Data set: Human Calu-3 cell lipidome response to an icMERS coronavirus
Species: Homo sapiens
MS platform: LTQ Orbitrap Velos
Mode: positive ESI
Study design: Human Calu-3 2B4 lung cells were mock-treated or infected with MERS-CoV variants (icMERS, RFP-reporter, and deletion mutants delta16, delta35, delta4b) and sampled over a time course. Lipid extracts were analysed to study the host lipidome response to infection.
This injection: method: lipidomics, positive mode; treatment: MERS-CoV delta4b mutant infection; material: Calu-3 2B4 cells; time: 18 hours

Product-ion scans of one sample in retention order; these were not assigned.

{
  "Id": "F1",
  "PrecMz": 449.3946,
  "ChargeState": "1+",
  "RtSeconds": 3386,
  "masses": [85.045, 141.037, 142.123, 184.109, 290.213, 291.228, 308.163, 395.290, 413.436, 431.450],
  "heights": [11, 24, 14, 22, 23, 14, 10, 14, 24, 100]
}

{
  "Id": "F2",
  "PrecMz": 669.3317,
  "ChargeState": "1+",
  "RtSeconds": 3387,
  "masses": [277.318, 295.229, 339.965, 650.994, 652.219],
  "heights": [13, 100, 38, 6, 79]
}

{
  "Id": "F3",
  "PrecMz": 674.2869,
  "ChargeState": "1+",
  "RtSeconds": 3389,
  "masses": [311.364, 339.347, 362.191, 364.276, 614.802, 616.649, 638.783, 655.671, 656.676, 657.567],
  "heights": [27, 10, 6, 100, 7, 5, 9, 23, 57, 21]
}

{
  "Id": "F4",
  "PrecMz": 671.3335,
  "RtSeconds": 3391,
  "masses": [277.293, 295.282, 296.282, 297.330, 340.034, 341.004, 342.005, 652.457, 653.471, 654.402],
  "heights": [10, 60, 28, 31, 13, 13, 27, 5, 14, 100]
}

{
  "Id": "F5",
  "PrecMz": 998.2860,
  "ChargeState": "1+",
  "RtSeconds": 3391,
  "masses": [266.996, 280.972, 341.085, 355.051, 371.066, 429.096, 445.104, 503.126, 519.218, 963.223],
  "heights": [9, 29, 26, 53, 27, 81, 19, 75, 9, 100]
}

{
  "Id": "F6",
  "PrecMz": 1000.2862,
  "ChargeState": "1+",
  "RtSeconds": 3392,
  "masses": [341.093, 355.058, 371.087, 429.110, 430.230, 431.096, 503.064, 504.134, 505.126, 965.152],
  "heights": [19, 41, 21, 44, 26, 31, 30, 22, 27, 100]
}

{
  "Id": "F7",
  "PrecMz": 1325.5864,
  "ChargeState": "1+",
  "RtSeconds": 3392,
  "masses": [566.811, 758.754, 760.726, 782.843, 786.644, 787.847, 1234.655, 1265.606, 1307.031, 1308.003],
  "heights": [14, 55, 85, 12, 100, 27, 18, 12, 17, 31]
}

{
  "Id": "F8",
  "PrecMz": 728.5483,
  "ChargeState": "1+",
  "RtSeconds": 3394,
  "masses": [363.398, 364.383, 365.331, 366.305, 390.336, 391.354, 587.652, 669.611, 709.756, 710.687],
  "heights": [19, 91, 100, 41, 3, 3, 7, 3, 3, 25]
}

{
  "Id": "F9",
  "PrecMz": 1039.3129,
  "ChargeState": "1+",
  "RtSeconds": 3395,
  "masses": [389.264, 405.377, 432.666, 858.759, 925.757, 942.899, 995.078, 1022.227, 1022.855, 1024.973],
  "heights": [21, 24, 33, 100, 29, 24, 22, 28, 35, 25]
}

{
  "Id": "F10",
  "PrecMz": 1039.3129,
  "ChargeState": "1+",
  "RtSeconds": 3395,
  "masses": [337.255, 767.631, 781.558, 846.890, 851.743, 936.795, 952.145, 1003.904, 1021.014, 1021.995],
  "heights": [25, 77, 53, 26, 25, 43, 26, 32, 94, 100]
}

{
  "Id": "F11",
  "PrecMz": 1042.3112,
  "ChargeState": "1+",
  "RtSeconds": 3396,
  "masses": [510.613, 740.517, 751.595, 858.670, 895.330, 981.955, 1009.605, 1012.877, 1025.268, 1027.287],
  "heights": [16, 17, 27, 35, 100, 17, 18, 19, 16, 67]
}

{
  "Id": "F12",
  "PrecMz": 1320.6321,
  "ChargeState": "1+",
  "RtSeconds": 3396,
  "masses": [630.671, 760.024, 782.656, 809.466, 811.795, 893.594, 1007.678, 1131.917, 1247.073, 1302.099],
  "heights": [47, 65, 41, 78, 75, 53, 76, 44, 53, 100]
}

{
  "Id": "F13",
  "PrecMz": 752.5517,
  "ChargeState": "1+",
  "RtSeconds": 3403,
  "masses": [363.348, 364.316, 365.308, 388.390, 390.338, 392.355, 393.336, 394.345, 611.654, 734.661],
  "heights": [32, 10, 11, 5, 100, 13, 15, 8, 13, 20]
}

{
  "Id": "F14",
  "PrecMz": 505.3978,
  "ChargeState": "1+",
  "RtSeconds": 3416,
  "masses": [225.130, 256.265, 257.269, 266.291, 267.300, 363.409, 445.333, 486.594, 487.530, 488.449],
  "heights": [2, 7, 3, 100, 26, 3, 4, 3, 18, 4]
}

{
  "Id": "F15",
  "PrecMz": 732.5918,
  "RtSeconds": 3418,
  "masses": [184.007, 577.600, 591.628, 634.603, 714.709],
  "heights": [96, 12, 100, 2, 3]
}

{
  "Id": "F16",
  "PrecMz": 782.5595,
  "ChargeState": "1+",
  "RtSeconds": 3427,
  "masses": [184.034, 599.609, 627.635, 628.273, 641.643, 722.883, 723.577],
  "heights": [6, 11, 100, 2, 4, 5, 56]
}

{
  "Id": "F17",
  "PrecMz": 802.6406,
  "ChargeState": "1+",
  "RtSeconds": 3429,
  "masses": [184.026, 185.003, 186.006, 390.298, 416.366, 442.345, 603.666, 617.726, 744.645, 784.808],
  "heights": [100, 20, 6, 12, 9, 6, 10, 7, 10, 6]
}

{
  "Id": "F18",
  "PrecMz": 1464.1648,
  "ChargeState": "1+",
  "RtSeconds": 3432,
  "masses": [718.626, 719.803, 720.628, 734.649, 744.593, 745.621, 746.636, 758.629, 927.630, 1405.101],
  "heights": [6, 11, 100, 12, 71, 8, 9, 13, 8, 6]
}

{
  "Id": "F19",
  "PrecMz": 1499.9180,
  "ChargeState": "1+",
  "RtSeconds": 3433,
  "masses": [723.540, 740.665, 744.751, 756.634, 766.803, 780.775, 782.686, 1127.678, 1128.453, 1140.164],
  "heights": [23, 45, 23, 70, 47, 21, 100, 39, 31, 49]
}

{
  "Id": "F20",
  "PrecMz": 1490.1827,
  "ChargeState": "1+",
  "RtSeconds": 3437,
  "masses": [744.661, 745.682, 746.634, 758.647, 759.643, 760.647, 770.631, 927.670, 929.663, 1431.075],
  "heights": [77, 52, 100, 12, 7, 11, 5, 8, 6, 6]
}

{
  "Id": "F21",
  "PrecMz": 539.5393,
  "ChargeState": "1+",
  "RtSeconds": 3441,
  "masses": [282.309, 283.235, 284.220, 299.364, 300.306, 301.290, 310.349, 520.597, 521.563],
  "heights": [100, 28, 3, 23, 30, 4, 2, 16, 4]
}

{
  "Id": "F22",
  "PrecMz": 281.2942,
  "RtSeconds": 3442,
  "masses": [281.189, 281.203, 281.218, 281.232, 281.246, 281.296],
  "heights": [1, 1, 1, 1, 1, 100]
}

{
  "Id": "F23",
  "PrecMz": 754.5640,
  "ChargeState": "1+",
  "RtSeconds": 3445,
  "masses": [364.289, 365.276, 366.259, 389.325, 390.331, 391.320, 613.606, 695.546, 711.533, 736.618],
  "heights": [79, 100, 45, 25, 52, 39, 21, 11, 33, 32]
}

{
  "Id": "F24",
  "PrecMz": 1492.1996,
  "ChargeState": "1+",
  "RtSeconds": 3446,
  "masses": [744.661, 745.907, 746.685, 747.626, 748.629, 760.684, 929.741, 1433.111],
  "heights": [5, 12, 100, 14, 7, 16, 8, 4]
}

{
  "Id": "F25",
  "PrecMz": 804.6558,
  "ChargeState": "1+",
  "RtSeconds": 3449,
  "masses": [184.018, 605.654, 619.656, 635.668, 663.739, 745.616, 746.733, 747.623, 786.869],
  "heights": [2, 100, 10, 5, 4, 14, 29, 6, 2]
}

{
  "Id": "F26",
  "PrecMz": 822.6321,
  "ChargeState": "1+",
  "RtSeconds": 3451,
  "masses": [184.010, 184.969, 186.012, 639.586, 762.711, 763.580],
  "heights": [100, 9, 3, 12, 2, 46]
}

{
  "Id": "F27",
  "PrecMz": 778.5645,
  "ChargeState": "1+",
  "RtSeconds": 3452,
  "masses": [385.297, 386.303, 387.296, 389.325, 390.292, 392.316, 393.326, 394.314, 759.669, 760.620],
  "heights": [22, 35, 23, 29, 72, 73, 100, 49, 11, 41]
}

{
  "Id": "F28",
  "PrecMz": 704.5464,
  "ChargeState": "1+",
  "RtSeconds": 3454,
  "masses": [339.272, 340.282, 341.291, 364.287, 365.266, 366.249, 391.301, 392.279, 685.635, 686.612],
  "heights": [20, 31, 18, 72, 100, 53, 5, 4, 14, 35]
}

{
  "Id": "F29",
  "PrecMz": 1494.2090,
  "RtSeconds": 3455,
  "masses": [746.709, 747.691, 748.663, 760.686, 761.778, 762.671, 929.644, 930.747, 931.745, 1435.212],
  "heights": [62, 100, 51, 9, 16, 8, 4, 8, 5, 6]
}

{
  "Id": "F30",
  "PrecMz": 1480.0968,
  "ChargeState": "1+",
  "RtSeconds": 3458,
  "masses": [720.669, 733.846, 734.632, 746.665, 747.657, 748.695, 760.810, 776.877, 777.657, 778.693],
  "heights": [46, 28, 47, 100, 38, 32, 45, 24, 25, 36]
}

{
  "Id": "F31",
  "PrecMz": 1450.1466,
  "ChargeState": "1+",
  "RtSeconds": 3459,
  "masses": [724.769, 746.691, 747.659, 748.610],
  "heights": [3, 48, 100, 63]
}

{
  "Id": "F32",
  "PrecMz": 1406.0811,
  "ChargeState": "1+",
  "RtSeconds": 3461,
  "masses": [339.266, 340.269, 364.249, 365.237, 562.549, 702.570, 703.583, 704.596, 925.868, 926.820],
  "heights": [16, 14, 45, 25, 17, 63, 100, 56, 26, 27]
}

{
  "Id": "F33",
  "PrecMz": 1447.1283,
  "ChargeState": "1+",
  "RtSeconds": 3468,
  "masses": [364.290, 603.641, 604.707, 702.632, 703.680, 718.744, 744.053, 744.726, 745.672, 967.963],
  "heights": [7, 48, 39, 11, 13, 3, 11, 82, 100, 7]
}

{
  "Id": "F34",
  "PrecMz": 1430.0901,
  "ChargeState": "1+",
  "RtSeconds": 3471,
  "masses": [339.289, 364.301, 390.299, 561.581, 587.622, 684.614, 702.620, 710.656, 728.601, 950.850],
  "heights": [18, 19, 36, 10, 13, 4, 58, 5, 100, 41]
}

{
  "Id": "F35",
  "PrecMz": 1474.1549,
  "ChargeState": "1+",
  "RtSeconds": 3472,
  "masses": [746.646, 747.598, 770.794, 771.615, 772.616, 773.691, 995.265, 995.930, 1271.518, 1431.286],
  "heights": [60, 48, 4, 5, 76, 100, 22, 23, 7, 4]
}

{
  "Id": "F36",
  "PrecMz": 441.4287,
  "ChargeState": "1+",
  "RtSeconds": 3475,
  "masses": [95.085, 176.992, 184.206, 212.237, 240.270, 268.299, 294.348, 296.332, 297.336, 422.475],
  "heights": [35, 55, 91, 91, 31, 60, 22, 100, 43, 72]
}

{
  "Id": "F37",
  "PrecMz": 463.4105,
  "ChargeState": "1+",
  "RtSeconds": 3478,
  "masses": [123.144, 151.188, 309.384, 407.423, 419.271, 420.453, 435.526, 444.525, 445.461, 446.292],
  "heights": [10, 7, 10, 13, 23, 29, 9, 33, 100, 23]
}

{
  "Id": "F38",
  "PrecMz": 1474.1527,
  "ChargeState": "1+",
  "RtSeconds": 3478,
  "masses": [703.497, 707.681, 744.264, 746.671, 769.781, 770.679, 772.719, 994.939, 1028.870, 1104.982],
  "heights": [3, 3, 2, 56, 4, 4, 100, 26, 3, 2]
}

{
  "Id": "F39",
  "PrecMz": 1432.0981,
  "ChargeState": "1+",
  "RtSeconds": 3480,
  "masses": [390.265, 563.603, 702.596, 703.646, 704.624, 728.694, 729.662, 730.653, 951.997, 952.942],
  "heights": [55, 56, 41, 60, 77, 88, 100, 60, 39, 45]
}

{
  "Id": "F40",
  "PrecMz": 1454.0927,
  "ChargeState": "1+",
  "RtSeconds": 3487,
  "masses": [361.321, 364.296, 392.315, 561.593, 611.636, 702.625, 752.053, 752.676, 952.874, 974.816],
  "heights": [9, 12, 34, 7, 10, 40, 11, 100, 18, 15]
}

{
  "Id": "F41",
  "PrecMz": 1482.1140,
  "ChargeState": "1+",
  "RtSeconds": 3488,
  "masses": [720.759, 734.688, 735.621, 746.757, 747.776, 748.736, 752.734, 753.733, 762.692, 1335.892],
  "heights": [94, 58, 30, 27, 52, 49, 26, 41, 100, 40]
}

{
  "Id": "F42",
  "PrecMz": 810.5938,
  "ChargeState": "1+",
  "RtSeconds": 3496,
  "masses": [146.982, 184.074, 467.255, 605.552, 606.555, 627.533, 628.537, 751.526, 752.530, 810.601],
  "heights": [100, 73, 5, 45, 14, 71, 23, 22, 8, 9]
}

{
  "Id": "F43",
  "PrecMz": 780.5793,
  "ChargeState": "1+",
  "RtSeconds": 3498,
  "masses": [387.307, 388.311, 389.299, 392.337, 393.318, 394.308, 600.630, 618.641, 721.574, 762.647],
  "heights": [19, 32, 20, 49, 68, 34, 100, 36, 87, 40]
}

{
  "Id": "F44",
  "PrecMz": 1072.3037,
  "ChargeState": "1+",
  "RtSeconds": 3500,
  "masses": [281.035, 341.002, 355.190, 356.155, 429.130, 430.105, 503.214, 504.139, 1037.473, 1038.304],
  "heights": [27, 17, 79, 41, 38, 33, 26, 30, 22, 100]
}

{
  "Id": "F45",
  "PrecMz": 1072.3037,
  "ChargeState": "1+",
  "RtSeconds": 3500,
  "masses": [266.983, 281.049, 341.118, 355.083, 371.136, 429.104, 445.138, 503.158, 577.128, 1037.173],
  "heights": [14, 27, 28, 100, 22, 69, 22, 51, 15, 93]
}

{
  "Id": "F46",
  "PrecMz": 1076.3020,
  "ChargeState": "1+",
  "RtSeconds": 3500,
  "masses": [355.113, 356.138, 357.086, 358.067, 429.263, 430.152, 431.130, 505.176, 1040.039, 1041.192],
  "heights": [26, 19, 35, 19, 15, 14, 28, 18, 15, 100]
}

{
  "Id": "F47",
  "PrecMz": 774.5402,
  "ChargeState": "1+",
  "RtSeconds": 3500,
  "masses": [184.007, 185.019, 414.314, 463.307, 481.363, 633.612, 651.638, 731.588],
  "heights": [50, 9, 7, 2, 3, 17, 8, 100]
}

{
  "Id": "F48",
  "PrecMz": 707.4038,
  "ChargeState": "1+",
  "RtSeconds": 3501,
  "masses": [184.030, 322.049, 333.376, 351.390, 439.363, 583.640, 587.601, 609.637, 688.597, 690.264],
  "heights": [4, 38, 29, 100, 3, 3, 5, 8, 4, 42]
}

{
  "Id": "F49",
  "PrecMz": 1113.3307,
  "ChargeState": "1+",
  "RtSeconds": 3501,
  "masses": [490.458, 614.643, 667.470, 744.772, 745.682, 768.602, 772.790, 1055.048, 1096.202, 1096.999],
  "heights": [7, 6, 10, 100, 15, 6, 8, 7, 11, 8]
}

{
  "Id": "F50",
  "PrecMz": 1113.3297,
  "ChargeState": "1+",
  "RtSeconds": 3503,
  "masses": [530.452, 573.629, 667.315, 744.654, 829.600, 971.760, 1043.812, 1053.965, 1095.105, 1096.207],
  "heights": [26, 15, 46, 100, 13, 12, 17, 26, 61, 48]
}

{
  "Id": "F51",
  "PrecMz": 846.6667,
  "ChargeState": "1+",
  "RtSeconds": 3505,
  "masses": [125.000, 146.982, 184.073, 283.264, 309.279, 662.558, 663.563, 787.555],
  "heights": [3, 8, 100, 3, 3, 2, 7, 10]
}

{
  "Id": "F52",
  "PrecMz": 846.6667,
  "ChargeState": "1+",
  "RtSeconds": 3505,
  "masses": [183.988, 283.348, 661.089, 661.812, 663.659, 723.634, 786.647, 787.646, 788.701, 828.734],
  "heights": [15, 3, 4, 32, 3, 4, 15, 100, 62, 5]
}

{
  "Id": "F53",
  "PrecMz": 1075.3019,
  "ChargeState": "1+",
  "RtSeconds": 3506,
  "masses": [281.174, 355.114, 356.029, 357.118, 429.161, 430.068, 431.200, 432.222, 1038.940, 1040.279],
  "heights": [25, 35, 38, 18, 29, 25, 27, 18, 26, 100]
}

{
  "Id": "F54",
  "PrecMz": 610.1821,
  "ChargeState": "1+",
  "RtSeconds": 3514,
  "masses": [149.045, 221.085, 239.096, 267.000, 281.052, 285.010, 299.062, 355.070, 400.985, 415.038],
  "heights": [14, 31, 9, 11, 19, 21, 13, 100, 15, 11]
}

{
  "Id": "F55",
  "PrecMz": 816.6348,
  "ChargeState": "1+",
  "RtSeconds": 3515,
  "masses": [183.995, 184.989, 186.000, 369.215, 693.483, 757.606, 773.583, 798.607],
  "heights": [100, 28, 10, 2, 4, 25, 8, 3]
}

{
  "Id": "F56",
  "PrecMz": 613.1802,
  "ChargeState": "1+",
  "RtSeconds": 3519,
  "masses": [149.045, 221.084, 222.085, 223.081, 285.010, 287.007, 355.070, 356.071, 357.068, 358.068],
  "heights": [23, 33, 23, 21, 19, 19, 46, 79, 100, 90]
}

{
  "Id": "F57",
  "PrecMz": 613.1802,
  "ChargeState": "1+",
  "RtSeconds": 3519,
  "masses": [282.105, 355.062, 356.077, 357.062, 358.055, 372.161, 373.088, 374.138, 580.133, 596.166],
  "heights": [5, 46, 82, 100, 100, 5, 5, 6, 11, 5]
}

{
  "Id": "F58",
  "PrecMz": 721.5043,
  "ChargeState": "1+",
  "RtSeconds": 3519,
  "masses": [184.035, 185.070, 186.080, 364.314, 580.754, 581.728, 598.649, 663.571, 703.696, 704.694],
  "heights": [100, 25, 5, 4, 4, 6, 5, 20, 5, 6]
}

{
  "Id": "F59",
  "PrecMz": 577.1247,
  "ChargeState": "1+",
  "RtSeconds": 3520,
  "masses": [149.045, 221.085, 239.095, 281.051, 285.010, 299.062, 355.070, 400.984, 415.036, 418.995],
  "heights": [62, 100, 32, 44, 32, 39, 52, 63, 26, 20]
}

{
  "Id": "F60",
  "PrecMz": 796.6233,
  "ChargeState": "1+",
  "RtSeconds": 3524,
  "masses": [184.008, 655.656, 736.635, 737.628],
  "heights": [65, 100, 15, 6]
}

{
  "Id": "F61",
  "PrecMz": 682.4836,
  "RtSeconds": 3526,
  "masses": [180.978, 283.231, 311.280, 520.725, 562.569, 605.575, 645.590, 646.628, 664.629, 665.572],
  "heights": [9, 17, 49, 8, 21, 11, 9, 9, 43, 100]
}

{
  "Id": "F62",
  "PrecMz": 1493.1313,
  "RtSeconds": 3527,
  "masses": [605.656, 606.747, 746.661, 747.717, 791.835],
  "heights": [92, 100, 69, 56, 3]
}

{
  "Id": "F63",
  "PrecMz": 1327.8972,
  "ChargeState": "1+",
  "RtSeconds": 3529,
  "masses": [495.343, 496.336, 551.406, 552.445, 607.489, 608.503, 609.467, 663.560, 664.570, 665.570],
  "heights": [20, 21, 18, 19, 18, 30, 14, 49, 100, 48]
}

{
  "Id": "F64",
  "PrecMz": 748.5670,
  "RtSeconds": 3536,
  "masses": [183.998, 184.979, 185.973, 364.294, 605.647, 606.655, 607.635, 705.624],
  "heights": [100, 22, 7, 2, 8, 11, 73, 2]
}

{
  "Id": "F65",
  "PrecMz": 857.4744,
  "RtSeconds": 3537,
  "masses": [116.968, 184.073, 195.036, 770.478],
  "heights": [26, 28, 100, 3]
}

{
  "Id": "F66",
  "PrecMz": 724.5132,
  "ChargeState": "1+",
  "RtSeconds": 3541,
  "masses": [361.245, 364.219, 386.210, 577.556, 599.547, 600.596, 665.554, 680.870, 681.527, 706.576],
  "heights": [13, 33, 10, 9, 20, 21, 5, 5, 100, 9]
}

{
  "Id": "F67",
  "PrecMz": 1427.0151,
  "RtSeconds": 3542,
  "masses": [724.626, 725.641, 763.615, 810.848, 977.516, 1131.098, 1367.124, 1391.025, 1408.330, 1409.258],
  "heights": [90, 59, 77, 100, 39, 43, 55, 78, 57, 67]
}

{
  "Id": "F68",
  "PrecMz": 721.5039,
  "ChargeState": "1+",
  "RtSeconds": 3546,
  "masses": [184.015, 185.080, 264.176, 391.439, 457.516, 580.616, 597.566, 639.548, 663.528, 703.642],
  "heights": [100, 17, 3, 5, 3, 7, 6, 3, 5, 18]
}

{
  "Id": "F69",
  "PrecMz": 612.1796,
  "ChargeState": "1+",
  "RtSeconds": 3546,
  "masses": [149.045, 221.085, 281.052, 283.049, 285.010, 287.007, 355.070, 356.071, 357.068, 402.983],
  "heights": [23, 37, 19, 14, 21, 15, 68, 45, 100, 18]
}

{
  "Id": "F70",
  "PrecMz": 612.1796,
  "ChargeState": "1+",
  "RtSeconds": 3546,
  "masses": [221.022, 283.051, 355.096, 356.087, 357.090, 371.084, 373.119, 579.189, 594.648, 595.329],
  "heights": [4, 4, 58, 41, 100, 3, 6, 9, 4, 5]
}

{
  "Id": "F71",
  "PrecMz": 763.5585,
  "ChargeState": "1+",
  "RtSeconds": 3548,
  "masses": [100.112, 125.000, 167.980, 184.073, 185.077, 185.991, 186.078, 651.207, 667.238, 719.483],
  "heights": [9, 4, 5, 100, 20, 2, 8, 3, 10, 2]
}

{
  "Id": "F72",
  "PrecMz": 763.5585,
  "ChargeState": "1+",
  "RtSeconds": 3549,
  "masses": [184.002, 185.021, 186.004, 578.672, 607.567, 608.527, 663.574, 664.566, 665.566, 745.827],
  "heights": [98, 19, 6, 3, 4, 13, 23, 100, 6, 4]
}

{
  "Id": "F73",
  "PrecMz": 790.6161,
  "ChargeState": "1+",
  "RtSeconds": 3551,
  "masses": [183.990, 185.006, 185.961, 385.357, 406.339, 506.397, 605.632, 610.764, 663.594, 747.646],
  "heights": [90, 24, 6, 4, 8, 2, 100, 3, 4, 3]
}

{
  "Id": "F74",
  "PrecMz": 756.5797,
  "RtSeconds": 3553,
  "masses": [184.074, 295.319, 363.290, 364.293, 365.296, 391.321, 392.294, 393.296, 394.299, 697.518],
  "heights": [4, 4, 57, 100, 64, 5, 12, 18, 10, 8]
}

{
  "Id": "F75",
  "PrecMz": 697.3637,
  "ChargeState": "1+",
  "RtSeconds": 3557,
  "masses": [305.299, 323.258, 339.968, 680.237],
  "heights": [18, 100, 28, 57]
}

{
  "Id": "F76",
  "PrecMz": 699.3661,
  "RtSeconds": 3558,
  "masses": [305.323, 323.308, 324.344, 340.049, 341.152, 342.041, 552.636, 679.825, 680.612, 682.223],
  "heights": [22, 97, 46, 18, 15, 31, 3, 4, 7, 100]
}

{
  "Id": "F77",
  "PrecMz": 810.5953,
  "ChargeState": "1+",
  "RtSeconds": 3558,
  "masses": [146.982, 184.074, 467.254, 605.552, 606.554, 627.533, 628.536, 751.525, 752.530, 810.603],
  "heights": [100, 42, 6, 50, 8, 81, 13, 25, 5, 9]
}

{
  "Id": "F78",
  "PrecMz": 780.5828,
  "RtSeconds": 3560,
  "masses": [387.350, 388.366, 389.368, 392.384, 393.356, 394.349, 418.396, 639.698, 721.633, 762.712],
  "heights": [21, 38, 23, 80, 100, 45, 62, 80, 40, 37]
}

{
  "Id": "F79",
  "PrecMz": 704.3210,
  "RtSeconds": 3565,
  "masses": [184.024, 340.335, 341.354, 364.312, 365.328, 366.285, 392.477, 563.604, 685.702, 686.682],
  "heights": [46, 16, 30, 69, 100, 26, 16, 59, 28, 61]
}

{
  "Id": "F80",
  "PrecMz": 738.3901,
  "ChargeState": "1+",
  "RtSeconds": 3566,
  "masses": [294.265, 295.369, 378.279, 400.276, 597.563, 613.563, 615.606, 679.537, 695.534, 720.706],
  "heights": [9, 8, 6, 6, 5, 4, 4, 4, 100, 5]
}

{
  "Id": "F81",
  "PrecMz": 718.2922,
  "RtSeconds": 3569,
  "masses": [184.028, 340.327, 378.309, 379.312, 380.323, 392.345, 393.356, 577.624, 699.703, 700.694],
  "heights": [100, 8, 27, 29, 7, 12, 13, 77, 13, 11]
}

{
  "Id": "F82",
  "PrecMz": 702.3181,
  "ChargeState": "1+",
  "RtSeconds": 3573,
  "masses": [109.101, 121.101, 149.132, 265.253, 266.283, 311.259, 313.274, 339.289, 364.260, 702.321],
  "heights": [2, 2, 3, 3, 7, 3, 3, 100, 14, 51]
}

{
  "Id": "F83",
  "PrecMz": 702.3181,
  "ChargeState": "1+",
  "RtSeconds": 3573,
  "masses": [266.255, 339.324, 364.298, 683.793, 684.662, 685.542],
  "heights": [3, 27, 100, 2, 15, 2]
}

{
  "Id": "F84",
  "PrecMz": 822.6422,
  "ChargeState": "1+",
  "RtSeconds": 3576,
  "masses": [183.958, 681.609, 762.596, 763.595],
  "heights": [32, 100, 13, 19]
}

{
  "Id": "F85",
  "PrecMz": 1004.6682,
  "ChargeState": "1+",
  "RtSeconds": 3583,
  "masses": [219.133, 384.283, 550.417, 568.283, 786.597, 820.743, 836.494, 892.589, 948.706, 986.848],
  "heights": [41, 39, 28, 27, 66, 36, 34, 33, 100, 81]
}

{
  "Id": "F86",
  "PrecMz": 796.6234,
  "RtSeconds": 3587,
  "masses": [183.996, 615.679, 616.634, 654.973, 655.658, 735.779, 736.624, 737.605, 752.579, 796.616],
  "heights": [80, 7, 4, 10, 100, 6, 51, 42, 6, 12]
}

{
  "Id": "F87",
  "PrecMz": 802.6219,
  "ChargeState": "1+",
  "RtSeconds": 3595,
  "masses": [184.019, 414.323, 509.357, 603.654, 640.754, 661.679, 679.672, 758.885, 759.666, 784.808],
  "heights": [56, 7, 3, 5, 10, 16, 8, 12, 100, 4]
}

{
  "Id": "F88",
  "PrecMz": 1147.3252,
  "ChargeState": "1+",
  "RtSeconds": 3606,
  "masses": [266.995, 281.069, 429.187, 430.131, 988.677, 1045.326, 1096.127, 1111.678, 1112.410, 1129.283],
  "heights": [21, 18, 77, 39, 20, 17, 30, 42, 100, 37]
}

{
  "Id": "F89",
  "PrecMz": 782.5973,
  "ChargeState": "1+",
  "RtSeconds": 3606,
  "masses": [146.982, 164.008, 184.073, 389.305, 390.309, 391.312, 577.511, 599.497, 619.567, 723.533],
  "heights": [100, 15, 33, 20, 35, 24, 30, 41, 17, 26]
}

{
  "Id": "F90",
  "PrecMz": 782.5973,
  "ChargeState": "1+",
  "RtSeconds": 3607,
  "masses": [389.367, 390.370, 391.401, 392.362, 393.336, 394.320, 641.677, 723.617, 763.689, 764.659],
  "heights": [26, 46, 24, 78, 100, 43, 13, 72, 12, 23]
}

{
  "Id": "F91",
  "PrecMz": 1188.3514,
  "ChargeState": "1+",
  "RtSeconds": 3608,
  "masses": [311.283, 595.643, 613.405, 1046.474, 1072.468, 1104.593, 1129.965, 1168.870, 1170.942, 1171.967],
  "heights": [52, 50, 82, 52, 34, 28, 32, 45, 42, 100]
}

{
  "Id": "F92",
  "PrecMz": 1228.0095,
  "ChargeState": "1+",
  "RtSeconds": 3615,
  "masses": [565.393, 615.503, 760.732, 761.839, 794.958, 816.469, 818.749, 1168.188, 1209.777, 1219.290],
  "heights": [55, 32, 100, 41, 60, 43, 29, 27, 43, 34]
}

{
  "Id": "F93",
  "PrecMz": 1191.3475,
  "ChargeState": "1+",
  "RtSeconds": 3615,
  "masses": [594.705, 627.583, 795.257, 835.704, 873.849, 910.690, 936.018, 1027.423, 1030.144, 1174.189],
  "heights": [100, 36, 34, 32, 34, 56, 29, 33, 37, 68]
}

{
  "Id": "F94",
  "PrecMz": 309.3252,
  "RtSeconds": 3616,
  "masses": [309.172, 309.205, 309.222, 309.238, 309.255, 309.270, 309.327, 309.387],
  "heights": [1, 1, 1, 1, 1, 1, 100, 1]
}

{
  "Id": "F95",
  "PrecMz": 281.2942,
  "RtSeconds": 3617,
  "masses": [135.066, 164.189, 177.103, 179.043, 180.190, 221.120, 238.940, 247.247, 264.239, 265.103],
  "heights": [5, 7, 4, 5, 3, 5, 8, 8, 100, 19]
}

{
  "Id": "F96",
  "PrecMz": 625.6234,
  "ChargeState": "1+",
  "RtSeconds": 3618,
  "masses": [341.330, 356.255, 369.257, 370.159, 513.379, 566.655, 567.630, 569.466, 606.909, 607.711],
  "heights": [4, 4, 3, 4, 3, 12, 54, 100, 14, 16]
}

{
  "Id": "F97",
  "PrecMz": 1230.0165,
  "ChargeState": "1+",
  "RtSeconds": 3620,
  "masses": [566.752, 626.335, 729.673, 818.736, 819.701, 898.138, 1001.750, 1142.264, 1170.102, 1212.057],
  "heights": [38, 50, 32, 58, 29, 54, 28, 28, 30, 100]
}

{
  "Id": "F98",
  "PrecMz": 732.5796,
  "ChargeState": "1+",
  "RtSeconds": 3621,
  "masses": [184.073, 339.290, 340.293, 341.296, 367.321, 368.324, 369.327, 392.293, 393.296, 394.299],
  "heights": [39, 63, 100, 59, 25, 48, 34, 9, 16, 10]
}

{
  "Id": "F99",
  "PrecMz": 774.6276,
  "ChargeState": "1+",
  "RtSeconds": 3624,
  "masses": [183.988, 184.959, 185.956, 504.404, 505.393, 731.554],
  "heights": [100, 15, 2, 3, 5, 3]
}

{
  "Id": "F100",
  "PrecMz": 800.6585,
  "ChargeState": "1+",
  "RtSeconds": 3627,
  "masses": [183.977, 184.998, 620.678, 657.718, 658.763, 659.680, 740.767, 741.701, 757.567, 782.764],
  "heights": [100, 19, 9, 5, 8, 53, 8, 5, 14, 28]
}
